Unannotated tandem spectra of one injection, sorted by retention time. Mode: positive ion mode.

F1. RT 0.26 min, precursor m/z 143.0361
strong (>30%): 60.9856 102.0127 143.0334
medium (5-30%): 41.0376 96.9605
weak (<5%): 55.9336 73.0274 101.8834 102.0510

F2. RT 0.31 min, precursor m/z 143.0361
strong (>30%): 96.9606 102.0126 143.0331
medium (5-30%): 55.9342 60.9857 69.0335
weak (<5%): 96.9977 102.0408 102.0614 103.0009

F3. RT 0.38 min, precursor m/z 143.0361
strong (>30%): 60.9859 96.9600 102.0128 143.0331
medium (5-30%): 41.0377 55.9343 69.0328
weak (<5%): 43.0165 61.0274 96.9978 101.9325 102.0653 102.9959

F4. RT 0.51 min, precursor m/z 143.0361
strong (>30%): 96.9608 102.0130 143.0331
medium (5-30%): 55.9343 60.9853 69.0329 97.0284
weak (<5%): 41.0376 43.0166 83.9490 98.9713 102.0490 102.0680

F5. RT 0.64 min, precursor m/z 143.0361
strong (>30%): 60.9861
medium (5-30%): 43.9830 55.9336 78.9973 113.0218
weak (<5%): 41.0384 43.0164 53.9373 61.0276 72.9365 79.0134 84.0204

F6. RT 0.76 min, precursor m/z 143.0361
strong (>30%): 60.9858
medium (5-30%): 51.0225 55.9339
weak (<5%): 42.0090 43.9826 53.9390 55.0174 55.9555 61.0265 61.0546 61.0869

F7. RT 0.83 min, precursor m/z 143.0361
strong (>30%): 102.0130 143.0334
medium (5-30%): 60.9854 69.0330 96.9607 97.0281
weak (<5%): 41.0369 53.0368 55.9342 61.0224 96.9381 102.0617

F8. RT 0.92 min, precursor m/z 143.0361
strong (>30%): 60.9861
medium (5-30%): 43.0177 43.9832 54.9448 55.9339 56.9336
weak (<5%): 52.0600 56.9415 57.0513 61.0110

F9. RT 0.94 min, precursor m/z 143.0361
strong (>30%): 60.9863 96.9612 102.0130 143.0331
medium (5-30%): 55.9345 69.0334 97.0279 100.9307
weak (<5%): 41.0376 82.8913 102.0510

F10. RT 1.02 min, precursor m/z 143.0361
strong (>30%): 102.0127 143.0338
medium (5-30%): 55.9328 56.9417 60.9857 69.0328 83.0125 96.9609 131.9743
weak (<5%): 97.1100 102.0522 113.8588 131.9994

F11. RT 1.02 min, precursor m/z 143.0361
strong (>30%): 60.9860
medium (5-30%): 51.0222 55.9337 95.0112 97.0294
weak (<5%): 42.0092 61.0170 68.0229 69.0327

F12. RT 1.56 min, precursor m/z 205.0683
strong (>30%): 205.0686
medium (5-30%): 86.0983 98.0626
weak (<5%): 124.0371

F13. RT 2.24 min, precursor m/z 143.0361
strong (>30%): 60.9860
medium (5-30%): 43.9830 54.9849 55.9341 61.0452 67.0178 68.9955 69.0341 97.0268
weak (<5%): 60.9145 61.0257

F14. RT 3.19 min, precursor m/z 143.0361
strong (>30%): 102.0132 143.0338
medium (5-30%): 55.9341 56.9646 60.9854 87.0541 96.9590 97.0276
weak (<5%): 69.0328 83.0136 97.9599 98.9611 99.9675 102.0686 125.0224

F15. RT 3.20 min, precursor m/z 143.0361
strong (>30%): 43.9831 60.9859
medium (5-30%): 55.9343 56.9398
weak (<5%): 41.0383 55.9627 61.0209 67.0178 113.0237

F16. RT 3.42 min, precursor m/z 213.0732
strong (>30%): 84.9592 85.0659 94.9635 96.9606 127.0339 130.0682 136.0072
medium (5-30%): 41.0436 55.9336 85.9455 101.9392 107.0578 130.1283 136.0386 141.0547 151.1968
weak (<5%): 96.9931 114.0769

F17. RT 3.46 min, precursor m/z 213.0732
strong (>30%): 55.9366 84.9595 96.9605 98.9736 145.0175 153.0665
medium (5-30%): 99.0196 145.0505
weak (<5%): 145.0806

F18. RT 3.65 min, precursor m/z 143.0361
strong (>30%): 60.9862
medium (5-30%): 41.0381 43.9828 55.9343
weak (<5%): 61.0278

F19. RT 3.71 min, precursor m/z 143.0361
strong (>30%): 60.9853 102.0131 143.0327
medium (5-30%): 55.9338 96.9605
weak (<5%): 56.0505 68.9640 69.0328 102.0623 102.1385 126.1348

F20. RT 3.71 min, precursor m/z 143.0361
strong (>30%): 60.9860
medium (5-30%): 41.0381 43.0170 55.9343 68.9639 95.0138 96.9947
weak (<5%): 43.9827 44.0378 61.0278 69.0328 112.9907

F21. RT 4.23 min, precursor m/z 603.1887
strong (>30%): 295.0786 313.0895
medium (5-30%): 209.0431 285.0930
weak (<5%): 181.0484 213.0785 277.0681 295.1975 313.1532 313.1784 313.2531 314.0544 315.1074 438.2643 513.1932 549.0138

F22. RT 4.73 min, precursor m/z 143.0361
strong (>30%): 60.9852 102.0131 143.0336
medium (5-30%): 58.9414 59.0069 69.0329 83.0109 96.9594 105.0331
weak (<5%): 83.0371 97.0283 102.0568

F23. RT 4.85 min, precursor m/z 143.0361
strong (>30%): 43.9830 60.9854
medium (5-30%): 41.0375 50.0155 51.0222 68.9965 113.0241 126.0308
weak (<5%): 50.0490 61.0061 61.0481

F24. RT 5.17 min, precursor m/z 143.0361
strong (>30%): 60.9858
medium (5-30%): 43.0170 52.0300 57.0330
weak (<5%): 67.0177 69.0328 111.0739

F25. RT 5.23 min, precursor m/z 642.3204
strong (>30%): 230.0959 642.3207
medium (5-30%): 598.3354
weak (<5%): 60.0810 185.0980 186.1071 229.0867 230.1523 230.1752 290.1675 303.1689 485.3229 551.3885 580.3176 612.1239 624.3137 638.3341 640.5440

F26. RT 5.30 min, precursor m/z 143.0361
strong (>30%): 102.0123 143.0334
medium (5-30%): 55.9325 60.9856 102.9538 103.0138 113.0583
weak (<5%): 97.0280 102.0581 113.0861

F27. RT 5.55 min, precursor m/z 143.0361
strong (>30%): 102.0124 143.0332
medium (5-30%): 58.9413 60.0625 60.9862 69.0323 71.0106 83.0106
weak (<5%): 57.9338 98.0305 102.1207

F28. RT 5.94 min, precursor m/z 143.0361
strong (>30%): 60.9854
medium (5-30%): 40.0267 41.0378 43.9833 55.0177
weak (<5%): 55.9341 61.0278

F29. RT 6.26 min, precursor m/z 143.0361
strong (>30%): 60.9861
medium (5-30%): 51.0223 55.9340
weak (<5%): 55.0181 57.9418 61.0278 61.0530

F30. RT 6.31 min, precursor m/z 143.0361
strong (>30%): 102.0132 143.0334
medium (5-30%): 60.9851 69.0330 83.0453 97.0284
weak (<5%): 71.9775 96.9592 97.0517 97.0758 102.0682 102.1114 102.8985 115.0417

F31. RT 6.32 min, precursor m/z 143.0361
strong (>30%): 60.9858
medium (5-30%): 43.9827 52.0299 55.9343 70.9405 89.0375
weak (<5%): 61.0253 61.0761 63.0142 70.8997

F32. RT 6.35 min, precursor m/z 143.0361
strong (>30%): 102.0129 143.0332
medium (5-30%): 43.0170 55.9338 60.9864 125.0255
weak (<5%): 71.0041 96.9601 102.0648 107.0111

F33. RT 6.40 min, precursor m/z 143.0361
strong (>30%): 143.0328
medium (5-30%): 53.0389 55.9342 60.9862 69.0327 96.9604 101.9499 102.0127 128.0605
weak (<5%): 97.0257

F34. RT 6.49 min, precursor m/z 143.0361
strong (>30%): 102.0126 143.0331
medium (5-30%): 41.0354 55.9341 60.9854 69.0323 96.9612 98.9687
weak (<5%): 45.0339 102.0622

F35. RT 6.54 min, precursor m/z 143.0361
strong (>30%): 102.0127 143.0326
medium (5-30%): 60.9866 69.0329 115.0387
weak (<5%): 61.0224 102.0682 102.1001 102.1385

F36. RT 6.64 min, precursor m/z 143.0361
strong (>30%): 102.0130 143.0338
medium (5-30%): 60.9860 69.0327
weak (<5%): 41.0417 55.9340 96.9605 97.0285

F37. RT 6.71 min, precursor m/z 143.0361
strong (>30%): 60.9862
medium (5-30%): 41.0378 43.0171 44.9968 51.0220
weak (<5%): 61.0682

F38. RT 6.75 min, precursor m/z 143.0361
strong (>30%): 60.9861
medium (5-30%): 43.0166 43.9829 69.0332
weak (<5%): 51.0228 55.9339 61.0086 61.0275 61.0358 77.0387

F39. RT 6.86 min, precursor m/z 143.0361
strong (>30%): 41.0378 60.9857
medium (5-30%): 43.0165 43.9831 59.0125 68.0260
weak (<5%): 40.0292 61.0179 61.0576

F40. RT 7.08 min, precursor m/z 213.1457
strong (>30%): 55.9342 72.9369 86.9533 104.0487 146.0607
medium (5-30%): 40.9698 104.1035

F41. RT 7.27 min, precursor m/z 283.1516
strong (>30%): 174.0009 223.1303 266.1288 283.1499
medium (5-30%): 125.0928 207.1141 266.1972
weak (<5%): 223.1925

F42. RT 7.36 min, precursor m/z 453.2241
strong (>30%): 184.0858 197.0942 211.1074
medium (5-30%): 134.0201 225.2532 252.7269 284.3332
weak (<5%): 184.1370 211.1364 211.1655

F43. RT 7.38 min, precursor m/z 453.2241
strong (>30%): 184.0856 212.1163
medium (5-30%): 170.0141 175.0342 197.0957 211.1083 269.1520
weak (<5%): 68.0485 175.0609 184.1510 212.1966 212.2171 238.2888 398.1226

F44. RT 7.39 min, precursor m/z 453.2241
strong (>30%): 453.2239
medium (5-30%): 211.1068 267.1323 268.1410 269.1537
weak (<5%): 140.0347 140.0510 156.9862 267.2511 269.2135 309.2413 391.2233

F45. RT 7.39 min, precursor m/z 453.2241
strong (>30%): 184.0857 211.1078 265.1546 268.1425 269.1493 281.1496 453.2224
medium (5-30%): 239.0407 261.1626 265.1745 267.1328 269.1810 270.1513 403.0831
weak (<5%): 265.1994 268.2519 403.1359

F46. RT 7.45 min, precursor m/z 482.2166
strong (>30%): 120.0438
medium (5-30%): 92.0488 106.0660 107.0478 132.0460 144.0792 146.0950 163.0757 165.0897 172.0745 187.0759 225.0893 231.1374 255.1365 267.1013 285.1104 346.1407 378.1659

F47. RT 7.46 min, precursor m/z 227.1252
strong (>30%): 90.9750 138.0912
medium (5-30%): 138.1295 153.1263

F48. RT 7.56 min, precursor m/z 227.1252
strong (>30%): 137.0696
medium (5-30%): 125.0353 137.1256
weak (<5%): 137.1502

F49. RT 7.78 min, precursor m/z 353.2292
strong (>30%): 95.0589 199.0579 202.8688
medium (5-30%): 165.0688 182.9525 198.1519 199.1015 262.0444 305.9045
weak (<5%): 210.8805

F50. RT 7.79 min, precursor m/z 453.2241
strong (>30%): 183.1099 192.9573 202.8886 211.0220 248.1441
medium (5-30%): 86.0966 157.0683 183.1422 248.1605
weak (<5%): 183.1817

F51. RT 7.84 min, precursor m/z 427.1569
strong (>30%): 255.0850 281.0982 427.1569
medium (5-30%): 195.0607 341.1252 367.1371 424.7553
weak (<5%): 194.1789 195.0994 255.2159 281.3407 367.1774

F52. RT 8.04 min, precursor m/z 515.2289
strong (>30%): 313.1185 515.2254
medium (5-30%): 294.6989 368.2308 416.1812
weak (<5%): 469.8231

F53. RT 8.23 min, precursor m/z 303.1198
strong (>30%): 185.0975 294.0434 303.1211
weak (<5%): 276.1022 294.1154

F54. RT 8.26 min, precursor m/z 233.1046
strong (>30%): 118.0866 147.0236 218.0952
medium (5-30%): 147.0478
weak (<5%): 68.9443

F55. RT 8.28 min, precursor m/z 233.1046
strong (>30%): 61.9406 78.0462 98.2129 111.7120
medium (5-30%): 78.0614 91.8406 106.7467
weak (<5%): 111.7597

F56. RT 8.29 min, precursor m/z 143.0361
strong (>30%): 102.0135 143.0333
medium (5-30%): 41.0375
weak (<5%): 60.9871 102.0930

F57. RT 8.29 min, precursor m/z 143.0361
strong (>30%): 41.0375 60.9854 61.0088 102.1268 114.0291 143.0330
medium (5-30%): 70.9551 96.9602 97.9939 102.0116 113.0215
weak (<5%): 97.0283 114.0557

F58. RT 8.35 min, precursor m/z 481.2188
strong (>30%): 435.2114
medium (5-30%): 236.1166 305.1484 377.1638 435.2780 436.2140
weak (<5%): 283.0599 320.1773 427.0061 433.1355 435.6635

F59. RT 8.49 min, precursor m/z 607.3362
strong (>30%): 160.1325 448.2113 607.3414
medium (5-30%): 161.0571 223.8399 372.1600 420.2583 435.3842 531.2763 534.2262 603.5663
weak (<5%): 109.0637 114.1321 160.1806 412.1939 435.9095 531.3033 549.2928

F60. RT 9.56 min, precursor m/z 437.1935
strong (>30%): 67.0520 277.0845 278.1464
medium (5-30%): 187.0924 302.1843 303.3451 400.0281 417.3883

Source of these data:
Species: Aspergillus section Flavi
Instrument: Agilent Quadrupole Time-of-Flight LC/MS
Preparation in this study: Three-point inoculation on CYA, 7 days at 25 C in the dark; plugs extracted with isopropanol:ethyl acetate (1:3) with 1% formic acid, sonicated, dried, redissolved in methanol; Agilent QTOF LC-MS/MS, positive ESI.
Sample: extract: isopropanol:ethyl acetate (1:3) with 1% formic acid; medium: Czapek yeast agar (CYA); material: agar culture plugs; time: 7 days
Dataset: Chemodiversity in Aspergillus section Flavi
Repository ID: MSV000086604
